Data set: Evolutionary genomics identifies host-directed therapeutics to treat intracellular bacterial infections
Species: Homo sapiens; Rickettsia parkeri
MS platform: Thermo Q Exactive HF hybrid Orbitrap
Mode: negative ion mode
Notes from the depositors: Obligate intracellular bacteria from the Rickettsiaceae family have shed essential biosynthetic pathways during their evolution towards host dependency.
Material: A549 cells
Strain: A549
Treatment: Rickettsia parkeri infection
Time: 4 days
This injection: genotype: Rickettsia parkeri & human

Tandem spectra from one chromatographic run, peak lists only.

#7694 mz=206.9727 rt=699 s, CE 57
50.0070|5, 75.0032|28, 78.9588|9, 86.8676|6, 100.8929|5, 116.9957|5, 118.9930|63, 162.9830|100, 206.9724|42

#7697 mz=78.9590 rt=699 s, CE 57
70.0636|1, 78.9591|100

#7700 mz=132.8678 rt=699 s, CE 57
63.0653|3, 69.8912|3, 71.0140|5, 91.8654|3, 92.0883|3, 115.0034|4, 132.8679|100

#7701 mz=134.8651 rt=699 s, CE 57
51.0039|3, 100.9847|3, 103.8987|3, 134.8653|100

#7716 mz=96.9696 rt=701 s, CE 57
78.9590|100, 96.9696|12

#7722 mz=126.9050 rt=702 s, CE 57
126.8759|1, 126.9050|100, 126.9279|2

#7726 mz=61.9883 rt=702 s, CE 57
61.9882|100

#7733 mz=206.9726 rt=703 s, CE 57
75.0031|27, 78.9590|17, 94.9928|8, 118.9929|62, 137.9654|5, 162.9829|100, 206.9719|46

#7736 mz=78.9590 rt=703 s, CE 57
73.9600|1, 78.9590|100

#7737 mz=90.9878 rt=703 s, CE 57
67.9846|100, 68.1080|83, 69.8745|98

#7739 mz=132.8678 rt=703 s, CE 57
53.5054|3, 70.9935|3, 72.2891|3, 98.3757|4, 115.0041|6, 132.8677|100

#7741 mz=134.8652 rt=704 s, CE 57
82.9004|4, 116.1104|3, 128.8637|4, 134.8654|100

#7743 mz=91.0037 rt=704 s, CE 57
80.2520|100

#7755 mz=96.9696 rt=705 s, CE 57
78.9590|100, 96.9696|12

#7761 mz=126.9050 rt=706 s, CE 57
83.9928|1, 126.9050|100

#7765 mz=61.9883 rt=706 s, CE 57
61.9883|100

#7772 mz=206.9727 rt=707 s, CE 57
51.9519|6, 54.8986|5, 65.9368|6, 75.0033|36, 78.9589|14, 103.0229|5, 118.9929|77, 162.9830|100, 206.9719|45

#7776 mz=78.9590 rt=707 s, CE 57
78.9591|100

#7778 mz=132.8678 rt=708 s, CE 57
65.2798|3, 93.0866|3, 115.0042|5, 132.8679|100

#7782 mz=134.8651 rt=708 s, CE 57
53.4724|3, 79.5013|3, 86.6825|2, 94.4206|3, 112.6349|3, 134.8654|100

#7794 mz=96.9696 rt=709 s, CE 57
78.9591|100, 96.9696|12

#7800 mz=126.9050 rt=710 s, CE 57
126.8761|2, 126.9049|100, 126.9281|2, 126.9388|1

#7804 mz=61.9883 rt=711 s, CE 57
61.9882|100

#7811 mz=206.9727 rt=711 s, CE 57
75.0032|28, 78.9589|12, 117.8450|7, 118.9933|45, 162.9828|100, 200.9769|7, 206.9730|38

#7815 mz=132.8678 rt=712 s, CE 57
61.7399|4, 97.5787|4, 106.5280|3, 115.0032|5, 129.6352|4, 132.8678|100

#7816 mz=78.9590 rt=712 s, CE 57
78.9590|100

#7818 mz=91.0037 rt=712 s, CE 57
69.1093|100

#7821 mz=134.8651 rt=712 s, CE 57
55.5205|4, 80.3783|3, 94.4221|3, 100.2443|3, 134.8653|100

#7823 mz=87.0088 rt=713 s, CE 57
87.0087|100

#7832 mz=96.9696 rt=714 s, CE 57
78.9590|100, 96.9696|13

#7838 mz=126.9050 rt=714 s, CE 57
126.8824|2, 126.9049|100, 126.9332|1

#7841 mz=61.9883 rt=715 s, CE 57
61.9883|100

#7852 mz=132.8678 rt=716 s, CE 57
76.9703|4, 79.0597|3, 115.0036|7, 132.8677|100

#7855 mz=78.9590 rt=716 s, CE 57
78.9591|100

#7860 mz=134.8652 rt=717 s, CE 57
52.5218|3, 62.3599|3, 66.6553|3, 70.3434|2, 134.8654|100

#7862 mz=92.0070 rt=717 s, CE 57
52.7963|95, 73.4899|100

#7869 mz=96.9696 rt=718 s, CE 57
78.9590|100, 96.9696|12

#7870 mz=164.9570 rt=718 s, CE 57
53.0866|5, 64.1176|4, 78.9590|88, 96.9696|100, 99.7013|5, 109.8012|5

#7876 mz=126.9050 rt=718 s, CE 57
53.8980|1, 67.0312|1, 89.8775|1, 92.9428|1, 95.0635|1, 126.9049|100

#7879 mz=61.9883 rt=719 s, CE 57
61.9883|100

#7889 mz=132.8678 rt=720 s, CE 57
76.3504|3, 101.3199|3, 106.8345|3, 115.0034|7, 117.0522|3, 118.7029|3, 132.8678|100

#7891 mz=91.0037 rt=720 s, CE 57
67.5978|100, 73.7641|95

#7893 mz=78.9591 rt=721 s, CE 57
78.9590|100

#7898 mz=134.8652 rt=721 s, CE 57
55.0696|3, 84.0029|3, 128.9690|3, 134.8653|100

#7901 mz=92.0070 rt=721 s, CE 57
54.0246|88, 55.0466|83, 56.9661|79, 65.8980|80, 68.9379|94, 75.0965|82, 79.0426|79, 85.9051|86, 86.0179|100, 88.8766|87
